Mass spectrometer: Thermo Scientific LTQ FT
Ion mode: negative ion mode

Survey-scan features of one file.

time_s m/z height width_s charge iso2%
312 516.158 1.2e4 7 - -
312 416.091 6.1e3 14 - -
315 854.891 3.9e4 5 - -
315 280.909 3.6e4 5 - -
315 535.038 3.6e4 8 - -
315 549.053 3.2e4 8 - -
315 600.781 2.8e4 8 - -
315 684.743 2.7e4 6 - -
316 606.076 4.0e4 8 - -
320 728.604 4.2e4 6 - -
320 302.839 4.2e4 8 - -
320 180.921 3.9e4 6 - -
320 370.826 2.4e4 6 - -
321 706.673 4.4e4 8 - -
321 640.683 4.3e4 9 - -
321 538.749 3.6e4 8 - -
321 556.722 3.4e4 9 - -
321 708.671 3.1e4 8 - -
321 874.597 3.1e4 9 - -
321 792.634 2.6e4 8 - -
321 454.788 1.9e4 8 - -
321 624.709 1.8e4 9 - -
321 540.747 1.2e4 6 - -
323 752.868 4.0e4 6 - -
323 808.607 3.7e4 8 - -
323 768.748 2.5e4 6 - -
323 716.659 7.3e3 9 - -
324 700.812 3.6e4 6 - -
324 684.787 2.3e4 7 - -
326 784.773 4.5e4 6 - -
326 952.602 4.3e4 9 - -
326 952.698 4.3e4 6 - -
326 1052.633 4.2e4 6 - -
326 868.736 3.9e4 6 - -
326 1054.633 3.7e4 6 - -
326 870.638 3.5e4 9 - -
326 970.670 3.5e4 6 - -
326 305.028 3.2e4 6 - -
326 578.895 3.2e4 6 - -
326 680.828 3.1e4 6 - -
326 662.856 3.0e4 6 - -
326 764.790 2.7e4 6 - -
326 720.686 2.3e4 6 - -
326 634.823 2.2e4 6 - -
326 1038.656 2.1e4 6 - -
326 1036.657 2.1e4 6 - -
326 870.733 2.0e4 11 - -
326 888.711 1.5e4 6 - -
326 842.680 1.4e4 6 - -
326 196.947 1.2e4 7 - -
327 298.881 4.4e4 9 - -
327 954.601 4.3e4 6 - -
327 1054.538 4.3e4 4 - -
327 1052.538 4.2e4 6 - -
327 674.709 3.2e4 6 - -
327 618.753 3.0e4 7 - -
327 804.654 2.8e4 7 - -
327 888.613 2.6e4 6 - -
327 751.684 2.6e4 6 - -
327 534.791 2.5e4 12 - -
327 636.724 2.3e4 7 - -
328 892.579 4.5e4 10 - -
328 668.726 2.6e4 11 - -
328 958.562 2.4e4 16 - -
328 876.610 1.9e4 10 - -
328 214.919 1.7e4 12 - -
332 434.814 3.6e4 7 - -
332 350.852 2.7e4 7 - -
341 289.033 3.7e4 8 - -
342 243.039 2.0e4 8 - -
345 342.104 4.1e4 9 - -
345 605.194 4.1e4 13 - -
345 586.139 3.8e4 8 - -
346 356.120 3.3e4 6 - -
346 463.131 3.1e4 6 - -
346 964.270 2.9e4 5 - -
346 487.178 1.7e4 11 - -
347 455.117 2.6e4 14 - -
347 579.177 2.4e4 10 - -
349 1221.295 3.7e4 6 - -
349 943.255 3.5e4 7 - -
349 683.225 2.2e4 12 - -
350 951.306 3.2e4 6 - -
350 567.178 3.2e4 13 - -
350 830.168 7.4e3 10 - -
352 1006.277 3.7e4 8 - -
352 682.172 2.5e4 6 - -
352 651.165 2.5e4 8 - -
352 513.123 1.3e4 11 - -
354 427.104 4.2e4 11 - -
354 829.224 2.6e4 11 - -
354 827.268 2.4e4 6 - -
354 553.163 2.2e4 6 - -
355 365.049 4.0e4 16 - -
355 540.098 3.0e4 6 - -
355 898.248 3.0e4 6 - -
355 345.104 2.6e4 9 - -
355 502.108 2.5e4 5 - -
355 762.138 1.8e4 11 - -
355 565.108 1.8e4 25 - -
356 707.166 3.7e4 15 - -
356 405.020 3.4e4 12 - -
356 624.096 3.1e4 5 - -
356 785.093 2.3e4 10 - -
356 589.140 1.7e4 8 - -
357 763.122 3.9e4 9 - -
357 291.012 3.9e4 20 - -
357 277.023 3.2e4 11 - -
357 583.129 2.9e4 10 - -
357 473.151 2.9e4 9 - -
357 717.128 2.9e4 8 - -
357 665.215 2.8e4 9 - -
357 542.010 2.1e4 6 - -
357 619.172 2.1e4 14 - -
357 347.075 1.2e4 9 - -
359 751.192 4.2e4 16 - -
359 409.075 3.7e4 13 - -
359 704.167 3.2e4 8 - -
359 679.170 2.7e4 5 - -
359 571.129 2.5e4 10 - -
359 337.054 1.9e4 10 - -
359 747.137 1.9e4 19 - -
359 517.071 1.3e4 8 - -
360 755.083 3.6e4 10 - -
360 269.051 2.6e4 32 - -
360 737.213 2.3e4 10 - -
360 487.131 2.1e4 12 - -
360 623.040 2.0e4 5 - -
361 362.051 4.3e4 8 - -
361 292.923 2.1e4 8 - -
361 585.108 2.0e4 8 - -
361 436.123 1.8e4 6 - -
363 318.060 4.3e4 13 - -
363 315.093 3.4e4 8 - -
363 469.097 2.2e4 8 - -
363 531.029 1.7e4 10 - -
364 631.150 3.2e4 6 - -
364 227.033 1.4e4 8 - -
364 402.117 1.4e4 7 - -
365 481.097 4.0e4 5 - -
365 674.112 3.1e4 5 - -
365 558.205 1.6e4 7 - -
365 352.081 1.5e4 7 - -
365 514.134 1.3e4 7 - -
365 565.048 9.7e3 26 - -
366 679.151 2.5e4 9 - -
366 649.102 2.4e4 7 - -
369 349.100 4.3e4 6 - -
369 435.077 3.1e4 7 - -
369 369.104 2.1e4 12 - -
369 389.130 2.0e4 7 - -
369 392.062 1.4e4 6 - -
369 551.184 1.3e4 7 - -
369 729.151 8.8e3 10 - -
371 535.130 3.9e4 7 - -
371 597.131 3.5e4 7 - -
371 255.014 3.3e4 7 - -
371 193.013 2.6e4 6 - -
371 352.991 2.4e4 7 - -
371 633.190 2.4e4 7 - -
371 801.219 2.3e4 6 - -
371 375.074 1.6e4 7 - -
371 417.067 1.3e4 7 - -
372 337.100 1.6e4 9 - -
372 213.017 1.3e4 7 - -
372 401.094 5.7e3 11 - -
374 631.174 2.5e4 16 - -
374 191.020 2.5e4 9 - -
374 371.083 1.3e4 9 - -
374 435.055 8.9e3 10 - -
374 431.105 7.1e3 20 - -
374 383.083 6.6e3 7 - -
375 781.145 2.5e4 8 - -
375 745.146 1.7e4 9 - -
375 679.194 1.2e4 10 - -
375 357.086 1.1e4 8 - -
375 533.137 7.1e3 10 - -
375 401.023 5.6e3 15 - -
377 346.056 2.2e4 9 - -
377 218.962 1.6e4 33 - -
377 619.173 8.4e3 8 - -
377 393.081 7.6e3 13 - -
377 688.171 6.1e3 8 - -
378 378.098 4.2e4 7 - -
378 353.073 3.0e4 10 - -
378 193.072 2.0e4 7 - -
378 476.075 9.5e3 6 - -
378 607.120 8.7e3 6 - -
378 350.966 6.9e3 7 - -
378 251.041 6.8e3 8 - -
380 537.124 2.0e4 12 - -
380 799.133 1.1e4 7 - -
380 528.166 9.8e3 19 - -
381 531.157 4.2e4 9 - -
381 322.035 3.0e4 6 - -
381 644.126 2.8e4 6 - -
381 517.037 2.6e4 10 - -
381 479.127 2.6e4 6 - -
381 421.006 2.5e4 7 - -
381 617.194 1.9e4 12 - -
